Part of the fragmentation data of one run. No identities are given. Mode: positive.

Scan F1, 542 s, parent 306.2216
85.1013   1
95.0856   1
109.1013   1
135.0804   1
143.0702   1
161.0810   1
180.1381   1
271.1696   1
288.2024   1
289.1802   1
306.2219   100

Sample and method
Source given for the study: environmental samples
Acquired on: Q Exactive
Study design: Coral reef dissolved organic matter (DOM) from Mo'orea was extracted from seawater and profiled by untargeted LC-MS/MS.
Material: seawater DOM (PPL extract)
Setting: coral reef, Mo'orea
Method: Q Exactive LC-MS/MS, PPL extract
Project: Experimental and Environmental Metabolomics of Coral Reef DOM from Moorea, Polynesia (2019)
